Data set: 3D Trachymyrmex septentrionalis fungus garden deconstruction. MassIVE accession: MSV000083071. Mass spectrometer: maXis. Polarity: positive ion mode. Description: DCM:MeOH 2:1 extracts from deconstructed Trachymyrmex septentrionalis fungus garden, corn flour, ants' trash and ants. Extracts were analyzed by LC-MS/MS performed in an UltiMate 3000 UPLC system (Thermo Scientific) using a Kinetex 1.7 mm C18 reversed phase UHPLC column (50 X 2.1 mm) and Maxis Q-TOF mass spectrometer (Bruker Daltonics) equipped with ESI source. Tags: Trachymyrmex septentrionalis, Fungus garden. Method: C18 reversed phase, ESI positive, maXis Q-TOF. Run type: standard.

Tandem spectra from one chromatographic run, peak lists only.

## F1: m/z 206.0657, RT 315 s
(184.1169,882); (156.0755,999)

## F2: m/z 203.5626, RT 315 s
(189.0715,759); (162.0127,999); (149.0295,746); (129.0652,928)

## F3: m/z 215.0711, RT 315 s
(213.1226,321); (212.1078,999); (196.0626,175); (189.1125,158); (184.1146,767); (167.9553,166); (103.0030,238)

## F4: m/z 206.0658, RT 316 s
(203.0423,700); (197.0773,620); (190.0860,643); (185.1075,643); (184.1035,999); (165.1088,632); (160.9197,632); (148.0860,999); (134.9972,643); (125.0117,655)

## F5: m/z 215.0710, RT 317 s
(212.1055,999); (191.0126,282); (184.1146,236); (181.0782,245); (168.0662,308); (161.0918,438); (154.9447,308); (141.0246,560); (139.0280,223); (131.0014,228); (97.9978,312)

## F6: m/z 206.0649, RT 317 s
(194.0995,373); (185.1257,400); (184.1150,999); (171.0287,480); (170.9639,420); (107.0635,393)

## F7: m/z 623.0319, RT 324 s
(623.0327,949); (558.0162,363); (541.0065,124); (540.0071,999); (477.9890,411); (475.9943,224); (457.9842,72); (455.9868,227); (415.9719,140); (413.9761,158); (393.9706,208); (351.9587,84); (331.9544,133); (289.9438,72)

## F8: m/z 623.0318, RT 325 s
(623.0316,872); (558.0156,336); (541.0083,130); (540.0063,999); (477.9890,371); (475.9930,233); (457.9832,86); (455.9859,205); (415.9728,141); (413.9769,166); (393.9695,253); (351.9596,98); (331.9537,113); (289.9432,83)

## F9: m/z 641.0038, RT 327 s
(641.0057,109); (602.0239,999); (560.0062,116); (479.8385,114); (413.9826,128); (330.9959,139); (316.1724,106); (314.9523,128); (311.1418,130); (223.9661,111); (206.9476,97); (121.0185,101)

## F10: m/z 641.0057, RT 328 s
(603.0367,113); (602.0214,999); (523.8209,102); (482.0578,105); (431.8533,120); (394.9493,91); (353.1618,112); (348.3155,90); (343.1377,152); (330.8436,134); (232.9818,98)

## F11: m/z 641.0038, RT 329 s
(641.0045,200); (603.0934,103); (603.0340,267); (602.0223,999); (519.9995,97); (517.9902,96); (426.0226,104); (353.9455,99); (324.2821,217); (187.1045,128); (186.9112,110)

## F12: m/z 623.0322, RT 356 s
(623.0315,848); (558.0182,360); (541.0078,113); (540.0045,999); (477.9893,376); (475.9935,244); (457.9818,73); (455.9850,212); (415.9709,136); (413.9760,164); (393.9720,245); (351.9604,109); (331.9543,143); (289.9436,84)

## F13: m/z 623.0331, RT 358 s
(623.0319,894); (558.0185,307); (541.0095,137); (540.0073,999); (477.9895,373); (475.9948,207); (457.9826,64); (455.9881,189); (415.9725,131); (413.9764,157); (393.9695,229); (351.9602,106); (331.9522,145); (289.9440,75)

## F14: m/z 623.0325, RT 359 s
(623.0336,859); (558.0167,339); (541.0056,102); (540.0063,999); (477.9901,423); (475.9946,246); (457.9837,75); (455.9876,215); (415.9724,130); (413.9774,185); (393.9706,264); (351.9597,97); (331.9535,131); (289.9434,77)

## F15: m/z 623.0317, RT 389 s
(623.0329,906); (558.0153,330); (541.0090,151); (540.0059,999); (477.9896,447); (475.9927,224); (455.9884,218); (415.9725,142); (413.9761,156); (393.9698,268); (373.9616,74); (351.9599,93); (331.9532,118); (289.9438,98)

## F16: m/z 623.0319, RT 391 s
(623.0317,891); (558.0174,332); (541.0073,94); (540.0061,999); (477.9879,396); (475.9939,205); (457.9837,66); (455.9873,203); (415.9721,134); (413.9761,141); (393.9708,259); (351.9587,78); (331.9528,120); (289.9411,64)

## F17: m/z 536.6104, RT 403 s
(536.6098,999); (324.9695,34); (284.3282,40); (203.1768,37); (202.1006,35); (188.9085,38); (179.1821,38); (162.9961,30)

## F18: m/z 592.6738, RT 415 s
(592.6753,999); (359.0210,59); (340.3980,114); (229.1630,49); (167.1382,65); (127.0397,52)

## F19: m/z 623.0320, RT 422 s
(623.0324,828); (558.0178,340); (541.0071,129); (540.0073,999); (477.9905,406); (475.9920,186); (455.9880,185); (415.9745,122); (413.9774,128); (393.9713,192); (351.9597,110); (331.9543,133); (290.9254,60); (289.9440,62)

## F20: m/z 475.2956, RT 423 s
(417.2927,23); (364.1705,124); (363.1709,557); (325.1168,29); (311.2472,24); (308.1104,147); (307.1082,754); (269.0555,31); (269.0321,24); (252.0492,160); (251.0464,999); (202.1128,36); (175.0127,55); (105.0725,23)

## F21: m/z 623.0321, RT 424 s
(623.0324,858); (558.0185,322); (541.0091,109); (540.0061,999); (477.9894,374); (475.9930,220); (457.9854,71); (455.9875,227); (415.9723,147); (413.9790,136); (393.9712,261); (351.9607,94); (331.9539,121); (289.9431,59)

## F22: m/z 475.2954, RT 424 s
(419.2311,55); (365.1763,25); (364.1725,82); (363.1693,427); (363.1194,52); (308.1084,94); (307.1071,427); (252.0519,204); (251.0464,999); (202.1043,26); (199.0723,20); (175.0130,25); (147.1182,31)

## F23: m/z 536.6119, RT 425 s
(536.6104,999); (534.5951,19); (498.2822,43); (497.2815,103); (493.1211,17); (441.2146,32); (432.9670,18); (374.2790,19); (364.1806,21); (363.1763,24); (308.1081,20); (307.1061,58); (284.3346,26); (202.1163,18)

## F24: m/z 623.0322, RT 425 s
(623.0328,847); (558.0159,324); (541.0061,109); (540.0063,999); (477.9876,399); (475.9949,224); (457.9850,70); (455.9869,217); (415.9717,115); (413.9768,157); (393.9688,225); (351.9584,67); (331.9543,125); (289.9418,70)

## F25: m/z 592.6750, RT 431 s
(592.6707,999); (591.0016,40); (590.6763,73); (273.1569,46); (273.0729,41); (269.2128,46); (250.9180,45); (237.0394,40); (233.0399,46); (231.0979,41); (188.9747,64); (164.9265,57); (107.9743,46)

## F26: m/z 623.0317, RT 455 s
(623.0314,842); (558.0159,300); (541.0060,112); (540.0067,999); (477.9893,381); (475.9949,225); (455.9873,243); (415.9700,153); (413.9774,165); (393.9700,281); (351.9587,126); (331.9544,132); (289.9447,74); (269.9351,68)

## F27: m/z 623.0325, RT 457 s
(623.0323,960); (558.0168,371); (541.0107,131); (540.0051,999); (477.9876,464); (475.9940,282); (457.9821,76); (455.9862,182); (415.9710,161); (413.9756,158); (393.9704,240); (351.9589,99); (331.9518,133); (289.9418,79)

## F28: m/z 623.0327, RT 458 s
(623.0311,936); (558.0181,360); (541.0096,108); (540.0067,999); (477.9886,426); (475.9917,251); (457.9851,74); (455.9867,228); (415.9709,168); (413.9756,147); (393.9707,239); (351.9580,90); (331.9540,118); (289.9428,89)

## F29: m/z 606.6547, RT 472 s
(606.6545,999); (590.6483,105); (465.1886,74); (375.2628,44); (323.3148,57); (300.0734,49); (296.3326,87); (294.0860,48); (251.1199,46); (163.1502,57); (128.9505,78)

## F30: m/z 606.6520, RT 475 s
(606.6526,999); (604.5934,55); (588.3922,76); (359.0996,69); (352.4035,56); (323.3265,180); (300.3440,72); (296.3216,69); (284.3246,67); (268.2834,67); (267.2762,84); (200.9563,122); (151.1486,55); (118.9722,70)

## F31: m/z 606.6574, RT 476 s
(606.6535,999); (604.8391,73); (354.3814,47); (352.3834,100); (352.3586,56); (323.3230,83); (301.0735,52); (296.3272,53); (295.2071,66); (269.1620,68); (267.2684,105); (249.1562,137); (185.0961,71); (184.8947,62)

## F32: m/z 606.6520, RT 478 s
(606.6506,999); (604.6788,80); (590.6827,45); (340.3936,67); (323.3329,60); (322.1023,41); (302.1937,36); (296.3328,51); (267.2643,36); (227.1334,37); (165.1696,38); (161.0963,36); (135.0796,43); (107.9661,41)

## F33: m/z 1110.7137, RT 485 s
(1110.7064,225); (949.6487,120); (688.6189,330); (683.6343,146); (682.6344,104); (447.0838,126); (446.0690,164); (445.0712,999); (444.9956,97); (284.0230,108); (283.0174,660); (280.9007,76); (226.9530,104); (156.0435,78)

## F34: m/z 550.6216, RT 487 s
(550.6288,999); (548.6109,106); (534.5972,161); (494.0101,70); (300.9634,67); (298.3435,99); (296.3300,451); (284.3312,129); (268.2727,228); (267.2718,304); (241.8810,70); (137.1346,88); (132.1012,93); (107.9695,74)

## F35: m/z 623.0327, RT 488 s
(623.0325,876); (620.7039,90); (558.0164,294); (541.0071,115); (540.0072,999); (477.9904,399); (475.9943,262); (455.9857,196); (415.9731,136); (413.9766,108); (393.9696,254); (351.9595,84); (331.9536,149); (311.9446,56)

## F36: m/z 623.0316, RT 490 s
(623.0315,961); (620.7063,111); (558.0146,351); (541.0098,116); (540.0049,999); (477.9888,426); (475.9914,248); (455.9862,213); (415.9728,150); (413.9773,118); (393.9698,200); (351.9573,87); (331.9527,133); (289.9426,98)

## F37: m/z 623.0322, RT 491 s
(623.0327,961); (620.7098,99); (558.0169,390); (541.0069,130); (540.0067,999); (477.9880,394); (475.9920,267); (455.9872,211); (415.9714,173); (413.9771,161); (393.9700,265); (351.9597,106); (331.9532,95); (289.9403,87)

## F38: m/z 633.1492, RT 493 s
(633.1500,999); (361.0263,47); (357.0708,65); (329.2439,75); (324.3669,55); (301.0573,80); (300.0710,79); (299.0569,40); (285.0131,41); (225.0811,46); (225.0410,108); (223.0608,70); (167.0609,42); (155.0753,44)

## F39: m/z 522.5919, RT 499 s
(522.5967,999); (520.5801,153); (300.3301,60); (297.3397,61); (296.3372,60); (294.3161,77); (283.0467,50); (271.1237,50); (270.3036,134); (268.3013,114); (240.2643,68); (238.0758,50); (113.0630,72); (95.0919,54)

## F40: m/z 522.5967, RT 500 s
(522.5948,999); (520.5818,68); (506.5571,95); (461.2624,53); (347.2415,49); (322.0734,68); (296.3317,117); (281.2881,50); (270.3148,176); (268.2974,91); (260.0671,49); (252.8847,49); (246.0704,56); (184.8888,64)

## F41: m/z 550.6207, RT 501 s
(550.6151,999); (548.6040,175); (534.5937,96); (494.0153,113); (326.3842,61); (299.3073,57); (297.3278,72); (296.3300,235); (284.3155,61); (270.3159,149); (268.2651,71); (267.2697,486); (123.0472,57); (97.0988,61)

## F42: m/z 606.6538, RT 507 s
(606.6550,999); (604.6666,35); (604.6192,64); (604.5577,48); (590.6577,38); (353.3997,61); (352.3938,98); (323.3294,69); (297.3303,36); (296.3296,103); (288.1009,35); (268.2690,43); (267.2698,136); (96.0938,33)

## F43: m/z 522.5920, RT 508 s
(522.5925,999); (520.5750,91); (506.5689,85); (353.2591,57); (296.3302,111); (284.3239,68); (272.2874,70); (271.3178,69); (270.3184,160); (268.3026,254); (254.2791,59); (195.0960,77); (193.0860,63); (163.1470,63)

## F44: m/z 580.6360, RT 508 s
(580.6439,696); (578.6512,999); (352.3875,85); (340.3820,63); (324.3723,86); (318.8808,63); (300.3303,70); (284.3333,87); (282.2751,80); (270.3133,63); (268.2978,73); (267.2766,64); (228.0840,65); (109.1047,61)

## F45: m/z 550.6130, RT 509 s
(548.6038,221); (534.5930,255); (356.3841,146); (312.3523,107); (300.3347,189); (296.3282,994); (294.3068,145); (284.3334,154); (267.2687,999); (242.2852,107); (161.0943,107); (124.1275,111); (112.1266,121); (95.0879,126)

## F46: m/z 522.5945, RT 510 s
(522.5925,999); (520.5806,138); (519.2457,40); (482.2888,98); (481.2824,449); (310.2184,44); (296.3323,103); (271.3182,38); (270.3093,97); (269.3212,47); (268.2950,151); (242.8499,46); (213.2332,51); (184.8927,38)

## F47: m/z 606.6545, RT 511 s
(606.6502,999); (604.6509,35); (603.4154,23); (590.6679,42); (590.5854,22); (437.1929,26); (356.2836,23); (352.3892,90); (348.1786,24); (323.3286,94); (296.3309,43); (284.3320,37); (268.2713,26); (267.2654,105)

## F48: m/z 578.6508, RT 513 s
(578.6511,999); (576.6470,197); (575.3942,75); (328.3699,56); (326.3732,74); (324.3822,71); (324.3566,58); (298.3494,58); (296.3296,98); (270.3158,119); (268.3028,58); (268.2627,76); (267.2630,50); (111.1258,64)

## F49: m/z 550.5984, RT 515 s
(550.5994,999); (548.6012,210); (356.3906,124); (300.3253,65); (297.3363,109); (296.3297,427); (296.2878,83); (284.3412,68); (282.2817,140); (272.3009,63); (268.2691,148); (267.2705,423); (239.2411,94); (184.8884,67)

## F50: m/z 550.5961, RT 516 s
(548.6055,247); (548.5651,137); (534.5958,256); (356.3950,131); (298.3472,182); (296.3312,999); (296.2623,180); (284.3265,128); (282.3201,125); (282.2861,317); (268.2706,348); (267.2696,926); (225.0493,133); (95.0894,183)

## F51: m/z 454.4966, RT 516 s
(368.4261,34); (366.4119,57); (301.3291,350); (300.3222,999); (294.2750,38); (282.3170,140); (282.2242,45); (242.8359,42); (226.2065,37); (210.1497,35); (197.2067,34); (190.0237,34); (184.9767,40); (121.9704,41)

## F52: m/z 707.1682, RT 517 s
(707.1683,999); (432.0732,32); (429.0834,40); (360.0200,37); (359.0262,52); (357.0623,103); (356.0698,86); (355.0715,94); (299.0871,37); (299.0595,70); (286.0056,83); (223.0697,46); (167.0556,52); (149.0492,36)

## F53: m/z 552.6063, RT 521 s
(552.6046,500); (550.6232,999); (535.5883,76); (356.3936,57); (298.3546,55); (297.3288,106); (296.3313,408); (284.3278,74); (283.2808,63); (282.3075,46); (282.2818,56); (267.2681,413); (254.2874,46); (184.8887,44)

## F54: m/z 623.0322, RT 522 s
(623.0334,946); (620.7056,218); (558.0171,400); (541.0090,147); (540.0057,999); (477.9884,454); (475.9947,274); (457.9817,96); (455.9878,217); (415.9728,144); (413.9773,199); (393.9704,240); (331.9531,133); (289.9428,94)

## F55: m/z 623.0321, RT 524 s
(623.0325,921); (620.7062,241); (558.0178,313); (541.0094,104); (540.0065,999); (477.9892,441); (475.9930,242); (457.9849,70); (455.9875,224); (415.9737,137); (413.9769,142); (393.9681,239); (351.9589,80); (331.9526,131)

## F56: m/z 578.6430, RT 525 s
(578.6516,999); (576.6421,212); (387.1721,53); (352.4045,77); (326.3729,108); (325.3289,56); (313.3651,54); (300.3334,135); (298.3547,95); (282.3122,111); (271.3057,89); (270.3172,85); (268.2947,108); (125.0818,53)

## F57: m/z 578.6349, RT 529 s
(576.6407,999); (323.3284,382); (300.3244,337); (296.3286,242); (296.2544,264); (295.3002,242); (284.3282,239); (284.3074,245); (270.3212,888); (268.2994,331); (267.2620,334); (227.1304,299); (197.0756,296); (161.1156,251)

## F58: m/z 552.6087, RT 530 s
(552.6047,613); (550.6322,999); (534.5942,94); (534.5544,85); (357.4006,55); (356.3881,214); (338.3790,67); (297.3417,64); (296.3299,388); (296.2533,77); (282.2884,59); (268.2707,55); (267.2705,358); (259.1661,52)

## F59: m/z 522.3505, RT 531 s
(520.5905,603); (520.5676,467); (366.1676,377); (365.1638,543); (310.1085,445); (309.0997,301); (296.3297,999); (286.3064,185); (270.3127,388); (268.3088,459); (268.2725,258); (254.0542,263); (253.0521,179); (209.0917,204)

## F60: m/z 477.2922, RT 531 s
(366.1728,25); (365.1700,216); (327.1133,66); (310.1071,54); (309.1034,586); (271.0514,60); (254.0462,111); (253.0424,999); (177.0098,22); (147.1189,91)

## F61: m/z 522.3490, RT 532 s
(520.5880,759); (519.2512,224); (481.3092,301); (439.8412,333); (366.1672,262); (298.3376,285); (297.3374,535); (296.3310,608); (272.2947,272); (270.3179,490); (268.2971,999); (256.2921,416); (158.9717,234); (125.1370,231)

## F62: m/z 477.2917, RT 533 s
(409.2032,52); (365.1625,135); (309.0998,547); (307.1019,57); (284.3255,122); (271.0483,115); (254.0438,95); (253.0419,999); (223.0981,58); (203.1029,56); (189.0194,52); (186.8892,54); (171.0113,54); (152.0648,60)

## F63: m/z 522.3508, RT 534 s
(520.5767,869); (520.3686,297); (495.8265,305); (313.0896,301); (297.3267,476); (296.3356,627); (284.3304,288); (282.3112,293); (270.3154,497); (268.2958,999); (242.2838,272); (190.8998,501); (184.8988,606); (97.1004,305)

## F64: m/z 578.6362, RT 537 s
(576.6430,999); (563.6433,306); (461.2083,314); (411.2082,334); (324.3755,398); (324.3535,298); (296.3256,879); (296.2990,378); (284.3372,318); (282.2769,585); (270.3163,768); (268.2975,434); (146.0735,302); (100.1160,326)

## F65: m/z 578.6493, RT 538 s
(578.6506,999); (576.6422,166); (575.4106,67); (340.3935,56); (327.3848,55); (324.3618,66); (300.3404,74); (300.3126,90); (296.3334,125); (284.3287,56); (282.2726,86); (270.3179,107); (268.3000,64); (267.2690,55)

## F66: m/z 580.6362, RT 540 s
(580.6349,860); (578.6507,999); (577.6445,115); (562.6208,90); (352.3966,96); (323.3365,125); (323.3006,91); (312.3655,117); (310.3138,93); (300.3224,307); (296.3339,165); (282.2881,221); (270.3170,90); (268.2977,100)

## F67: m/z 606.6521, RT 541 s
(606.6544,999); (604.6447,61); (590.6580,56); (352.3839,28); (340.3933,37); (324.3429,57); (323.3146,50); (297.3406,30); (296.3323,93); (284.3354,31); (268.2656,23); (267.2713,104); (170.1572,23); (109.1016,25)

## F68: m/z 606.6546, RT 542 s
(606.6539,999); (604.6634,60); (604.4755,33); (590.6633,56); (461.3646,29); (352.3805,65); (326.3735,28); (324.3304,35); (323.3277,80); (296.3322,63); (284.3321,34); (282.3177,36); (267.2682,97); (95.0907,35)

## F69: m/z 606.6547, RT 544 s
(606.6561,999); (604.5386,41); (590.6631,66); (515.4347,36); (354.3696,48); (352.3907,94); (338.3730,44); (323.3271,90); (298.3519,41); (298.3063,72); (296.3320,85); (284.3269,46); (267.2721,54); (107.9659,33)

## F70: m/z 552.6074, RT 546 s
(550.6287,999); (534.5984,62); (357.3898,144); (356.3890,577); (340.4050,77); (338.3791,75); (299.3083,87); (298.3116,66); (297.3210,68); (296.3300,590); (284.3337,105); (282.3128,152); (268.2806,93); (267.2665,232)

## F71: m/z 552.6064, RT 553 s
(552.6036,610); (550.6240,999); (534.5913,92); (357.3885,81); (356.3882,374); (338.3849,91); (300.3259,77); (298.3068,80); (297.3315,121); (296.3313,518); (284.3279,133); (272.2978,204); (267.2713,187); (184.8906,84)

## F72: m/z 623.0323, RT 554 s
(623.0324,779); (620.7071,292); (558.0158,331); (541.0081,128); (540.0067,999); (477.9882,337); (475.9937,222); (455.9874,168); (415.9744,132); (413.9775,146); (393.9688,174); (351.9612,142); (331.9543,140); (289.9468,70)

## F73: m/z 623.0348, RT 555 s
(623.0342,907); (620.7089,350); (558.0190,362); (541.0069,98); (540.0092,999); (477.9926,343); (475.9943,265); (457.9848,93); (455.9869,221); (415.9757,161); (413.9766,209); (393.9731,246); (351.9623,129); (331.9546,192)

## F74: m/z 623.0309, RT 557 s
(623.0342,958); (620.7028,352); (558.0158,334); (541.0107,98); (540.0064,999); (477.9884,376); (475.9964,183); (457.9860,68); (455.9883,190); (415.9711,115); (413.9734,111); (393.9711,225); (351.9612,85); (331.9545,162)

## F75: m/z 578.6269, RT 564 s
(578.6326,999); (576.6331,224); (575.4045,92); (326.3899,78); (325.3722,78); (324.3645,60); (300.3259,341); (295.3076,69); (282.2891,65); (270.3198,95); (268.2927,115); (150.0627,58); (110.1060,76); (101.0730,73)

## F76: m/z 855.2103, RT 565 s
(855.2112,999); (431.0857,69); (417.0387,53); (371.1025,68); (362.0247,50); (361.0252,66); (360.0437,54); (359.0278,81); (357.0675,218); (356.0659,128); (355.0670,177); (299.0639,110); (225.0428,73); (167.0570,158)

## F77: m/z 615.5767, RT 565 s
(615.5756,999); (613.5143,63); (612.3394,42); (553.2915,55); (340.0651,54); (209.0789,60); (207.1047,43); (206.8920,41); (187.1109,54); (177.1646,53); (159.0851,54); (107.0930,41)

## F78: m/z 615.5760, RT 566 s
(615.5787,999); (613.5407,129); (450.4977,43); (431.4642,45); (265.1547,50); (240.0447,61); (131.0896,46); (123.1183,51); (120.0552,56)

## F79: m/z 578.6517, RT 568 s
(576.6420,865); (562.6421,369); (366.3710,224); (300.3252,999); (300.3015,303); (299.3053,330); (284.3209,303); (270.2808,228); (268.9732,315); (256.2918,236); (254.2816,244); (251.0216,326); (154.0818,240); (97.1022,248)

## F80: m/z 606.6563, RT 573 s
(606.6523,999); (604.6629,71); (604.6350,68); (590.6897,37); (356.3794,40); (352.3891,108); (324.2927,72); (323.3286,91); (310.3217,55); (297.3351,56); (296.3339,69); (284.3352,69); (270.3093,42); (267.2659,117)

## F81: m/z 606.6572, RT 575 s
(606.6586,999); (604.6660,132); (519.2643,45); (353.3984,86); (341.3178,48); (324.3328,70); (323.3330,57); (309.3162,45); (298.3098,61); (296.3329,144); (284.3349,88); (282.3183,46); (267.2719,99); (193.1909,44)

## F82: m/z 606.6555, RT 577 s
(606.6547,999); (604.6736,82); (604.6483,53); (590.6360,96); (432.4647,48); (352.3908,231); (340.3950,77); (323.3364,210); (310.3409,66); (296.3292,99); (267.2699,122); (130.0936,51); (120.0565,64); (95.0913,77)

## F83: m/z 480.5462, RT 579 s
(480.5455,999); (398.3400,60); (391.2403,52); (365.1751,82); (357.3866,60); (356.3835,74); (349.1625,54); (338.3680,96); (336.3725,64); (328.3599,318); (310.3489,54); (244.2635,86); (206.1491,51); (202.0240,71)

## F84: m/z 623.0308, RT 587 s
(623.0308,991); (620.7013,729); (558.0167,347); (541.0088,110); (540.0065,999); (478.9892,115); (477.9907,484); (475.9939,238); (455.9877,270); (415.9705,216); (413.9789,206); (393.9704,452); (351.9564,132); (331.9509,158)

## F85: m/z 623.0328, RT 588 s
(623.0333,946); (620.7064,859); (558.0198,338); (540.0056,999); (477.9873,377); (475.9880,233); (457.9822,109); (455.9892,257); (415.9717,135); (413.9713,124); (393.9684,337); (351.9598,99); (331.9507,94); (289.9453,107)

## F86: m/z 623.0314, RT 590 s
(623.0337,961); (620.7073,855); (558.0163,281); (541.0073,211); (540.0055,999); (477.9934,515); (475.9918,270); (457.9819,152); (455.9817,255); (415.9727,174); (413.9774,230); (393.9713,293); (300.3225,128); (289.9470,160)

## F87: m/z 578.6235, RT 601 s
(578.6207,999); (576.6424,206); (370.3752,62); (326.3302,53); (310.3272,71); (300.3247,206); (284.2839,50); (282.3204,102); (273.1859,58); (270.2755,68); (267.2563,51); (239.2352,67); (200.2312,69); (199.1450,51)

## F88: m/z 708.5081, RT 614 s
(708.5065,49); (664.4505,217); (663.4523,467); (609.4047,103); (608.4030,266); (607.3923,838); (553.3360,103); (552.3319,267); (551.3283,999); (496.2650,392); (495.2642,936); (440.2052,86); (439.1985,290); (383.1434,100)

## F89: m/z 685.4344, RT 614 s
(685.4341,999)

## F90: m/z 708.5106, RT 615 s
(665.4628,74); (664.4564,165); (663.4548,433); (609.3972,79); (608.3964,313); (607.3896,837); (553.3195,42); (552.3284,351); (551.3271,947); (497.2750,63); (496.2672,290); (495.2652,999); (440.2073,63); (439.2045,250)

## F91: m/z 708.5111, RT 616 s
(664.4462,101); (663.4539,351); (608.3908,356); (607.3943,747); (552.3311,380); (551.3303,999); (497.2600,61); (496.2694,291); (495.2656,786); (439.2022,238); (383.1418,88); (359.0460,66); (175.0309,63); (164.9279,64)
